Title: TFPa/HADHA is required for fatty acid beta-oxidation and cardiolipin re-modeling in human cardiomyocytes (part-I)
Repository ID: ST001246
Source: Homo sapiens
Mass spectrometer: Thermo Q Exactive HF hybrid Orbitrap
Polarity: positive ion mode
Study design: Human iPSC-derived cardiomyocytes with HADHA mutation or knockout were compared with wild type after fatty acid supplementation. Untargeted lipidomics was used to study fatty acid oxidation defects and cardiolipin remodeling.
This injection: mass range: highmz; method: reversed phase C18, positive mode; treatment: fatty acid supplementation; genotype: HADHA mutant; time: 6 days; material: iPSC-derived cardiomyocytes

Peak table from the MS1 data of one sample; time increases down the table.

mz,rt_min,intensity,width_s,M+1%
1976.4254,6.28,3.4e4,2,-
1596.1269,6.28,1.0e5,11,-
1612.1504,6.28,4.8e4,4,90
1585.1539,6.28,4.6e4,4,-
1984.4060,6.28,3.7e4,2,-
1387.1077,6.28,3.5e4,2,92
1990.9092,6.28,3.4e4,1,-
1622.1639,6.30,3.5e4,2,-
1291.8645,6.30,9.4e4,5,83
1234.0103,6.30,3.5e4,2,86
1311.8181,6.31,1.1e5,3,28
1247.8380,6.31,1.0e5,5,72
1414.1302,6.31,4.7e4,3,-
1309.8124,6.32,3.1e5,3,-
1367.7708,6.33,4.4e4,3,80
1303.7948,6.33,4.4e4,4,78
1260.0339,6.33,4.3e4,3,84
1310.8162,6.33,2.3e5,3,-
1249.8471,6.33,3.8e4,5,33
1389.1274,6.33,9.1e4,2,89
1268.8601,6.33,8.6e4,5,34
1413.1264,6.33,4.6e4,3,-
1664.1876,6.33,3.3e4,1,-
1630.1240,6.34,4.3e4,3,-
1391.1353,6.34,4.1e4,2,-
1588.1470,6.34,6.4e4,4,-
1618.1046,6.34,6.1e4,11,103
1520.2277,6.34,5.1e4,3,84
1686.0892,6.34,4.6e4,7,63
1684.0810,6.34,3.4e4,3,-
1644.1111,6.35,3.3e4,6,-
1590.1640,6.36,6.8e4,4,-
1496.2402,6.36,6.1e4,2,101
1612.2435,6.36,4.1e4,2,102
1528.2073,6.36,4.0e5,3,83
1526.1626,6.36,3.6e5,3,-
1583.1599,6.36,3.5e5,4,65
1550.1858,6.36,3.4e5,3,86
1642.2157,6.36,3.3e5,3,-
1524.1738,6.36,2.4e5,3,93
1548.1445,6.36,2.2e5,5,90
1605.1392,6.36,1.9e5,4,74
1572.1592,6.36,1.7e5,4,94
1504.1989,6.36,1.4e5,3,37
1664.2012,6.36,1.3e5,3,115
1564.1624,6.36,1.2e5,4,88
1588.2599,6.36,1.1e5,2,119
1626.1173,6.36,1.1e5,5,95
1597.1364,6.36,1.0e5,11,123
1554.1933,6.36,1.0e5,3,-
1547.1551,6.36,9.8e4,3,-
1976.9257,6.36,8.4e4,2,-
1542.1762,6.36,8.3e4,3,61
1623.2350,6.36,7.5e4,2,-
1645.2239,6.36,7.5e4,3,-
1972.9223,6.36,7.2e4,3,-
1967.4221,6.36,6.6e4,4,-
1978.4268,6.36,6.4e4,2,-
1981.4136,6.36,6.4e4,4,-
1586.6519,6.36,6.2e4,4,85
1990.9063,6.36,6.1e4,4,-
1982.9213,6.36,6.0e4,4,-
1987.9302,6.36,6.0e4,3,85
1985.4275,6.36,6.0e4,4,-
1961.4366,6.36,5.5e4,3,-
1959.4258,6.36,5.5e4,3,-
1602.6201,6.36,5.5e4,3,-
1984.9378,6.36,5.2e4,2,-
1996.9224,6.36,5.2e4,5,-
1615.1072,6.36,5.0e4,2,-
1643.1076,6.36,4.9e4,4,-
1571.6506,6.36,4.8e4,4,-
1600.6540,6.36,4.6e4,3,-
1611.1655,6.36,4.2e4,4,-
1994.4143,6.36,4.2e4,4,132
1937.9343,6.36,4.1e4,4,-
1999.4272,6.36,4.1e4,3,-
1559.6417,6.36,3.9e4,3,100
1604.6247,6.36,3.8e4,4,-
1584.6421,6.36,3.8e4,6,-
1655.1206,6.36,3.7e4,2,-
1641.1832,6.36,3.7e4,4,-
1676.0765,6.36,3.4e4,7,128
1621.6555,6.36,3.4e4,3,95
1611.6559,6.36,3.3e4,3,64
1988.4257,6.37,6.0e4,4,83
1593.6439,6.37,5.3e4,3,56
1977.4148,6.37,6.1e4,4,-
1982.4217,6.37,5.2e4,3,104
1594.2121,6.38,3.8e5,2,102
1582.1545,6.38,3.8e5,4,-
1620.2332,6.38,3.6e5,2,105
1643.2187,6.38,3.3e5,3,59
1502.1936,6.38,2.6e5,2,95
1604.1341,6.38,2.0e5,5,-
1541.1627,6.38,7.8e4,3,-
1996.4158,6.38,7.3e4,3,112
1680.2877,6.38,6.2e4,2,106
1989.9142,6.38,6.1e4,4,-
1934.4207,6.38,6.0e4,2,71
1608.6576,6.38,5.4e4,3,59
1991.9086,6.38,5.3e4,4,109
1570.6539,6.38,5.1e4,4,-
1572.6208,6.38,4.2e4,4,126
1914.3766,6.38,4.1e4,3,138
1904.3909,6.38,4.1e4,3,99
1610.1640,6.38,3.9e4,3,-
1685.0844,6.38,3.9e4,6,-
1646.2388,6.38,3.7e4,2,64
1550.6281,6.38,3.3e4,4,-
1578.1156,6.38,4.0e5,4,109
1616.2013,6.38,3.6e5,3,97
1527.1617,6.38,2.8e5,4,-
1600.0948,6.38,2.3e5,4,116
1570.1249,6.38,1.5e5,5,89
1638.1828,6.38,1.3e5,4,113
1567.1229,6.38,9.4e4,3,107
1586.1572,6.38,8.3e4,4,93
1500.1392,6.38,8.3e4,4,97
1967.9201,6.38,7.5e4,3,105
1888.3593,6.38,7.4e4,3,112
1979.4166,6.38,7.4e4,3,81
1597.6579,6.38,7.2e4,3,74
1968.4243,6.38,7.2e4,3,81
1961.9209,6.38,7.1e4,3,117
1595.1053,6.38,7.0e4,5,-
1977.9163,6.38,6.7e4,4,96
1959.9292,6.38,6.3e4,3,93
1562.6283,6.38,6.3e4,3,101
1973.9209,6.38,5.8e4,4,121
1983.9167,6.38,5.6e4,5,95
1962.4232,6.38,5.6e4,4,148
1345.1520,6.38,5.2e4,2,90
1551.6389,6.38,5.2e4,4,122
1910.3268,6.38,5.0e4,3,144
1590.0871,6.38,4.9e4,2,107
1522.1306,6.38,4.9e4,5,132
1555.2148,6.38,4.8e4,3,-
1950.4305,6.38,4.6e4,4,127
1997.9241,6.38,4.5e4,4,153
1939.4125,6.38,4.4e4,3,119
1514.1538,6.38,4.3e4,3,90
1585.6306,6.38,4.3e4,4,-
1539.6358,6.38,4.2e4,4,104
1933.2919,6.38,3.7e4,4,-
1614.0819,6.38,3.6e4,5,-
1630.0936,6.38,3.4e4,3,-
1556.6419,6.39,1.0e5,3,84
1554.6256,6.39,9.8e4,3,150
1319.1355,6.39,8.3e4,3,107
1949.9082,6.39,6.3e4,3,94
1589.6377,6.39,6.0e4,3,-
1986.4224,6.39,5.5e4,4,130
1587.6311,6.39,4.9e4,5,-
1960.4255,6.39,4.9e4,3,120
1920.4182,6.39,4.6e4,2,137
1590.6210,6.39,4.5e4,5,114
1937.9079,6.39,4.4e4,2,107
1937.3726,6.39,3.5e4,3,-
1933.9285,6.39,7.7e4,3,72
1588.0905,6.39,4.6e4,3,-
1566.1172,6.40,9.2e4,3,-
1976.9023,6.40,4.7e4,2,-
1541.1368,6.40,4.4e4,1,-
1530.6279,6.40,4.0e4,2,85
1547.0866,6.40,3.9e4,2,-
1652.0523,6.40,3.5e4,6,-
1622.1322,6.40,3.4e4,1,-
1984.3941,6.40,3.3e4,1,-
1553.0980,6.40,3.0e5,3,63
1576.0863,6.40,1.2e5,3,68
1228.0147,6.40,5.5e4,4,79
1589.1009,6.41,5.1e4,3,-
1541.6205,6.41,4.9e4,2,-
1615.0979,6.41,3.9e4,2,-
1553.6246,6.41,3.7e4,1,-
1994.8839,6.41,3.4e4,2,93
1552.0937,6.41,2.9e5,3,-
1361.8646,6.41,2.8e5,4,76
1574.0779,6.41,2.3e5,3,107
1335.8516,6.41,1.1e5,4,72
1658.0569,6.41,4.9e4,5,142
1961.9003,6.41,4.8e4,1,-
1632.0373,6.41,4.2e4,4,-
1339.8828,6.41,4.1e4,4,77
1634.0428,6.41,3.4e4,4,-
1633.0452,6.42,4.3e4,3,-
1206.0732,6.42,3.7e4,3,91
1459.1303,6.43,7.0e4,5,-
1503.0823,6.44,4.3e4,3,-
1481.1112,6.44,5.2e4,6,-
1524.0598,6.44,4.5e4,2,98
1550.0734,6.45,3.6e4,3,100
1542.0860,6.46,5.3e4,3,97
1430.0963,6.46,5.9e4,3,87
1498.1243,6.46,4.7e4,3,90
1520.0984,6.46,4.6e4,4,-
1476.1495,6.46,3.5e4,3,98
1408.1149,6.46,6.7e4,3,-
1568.1012,6.46,7.1e4,4,93
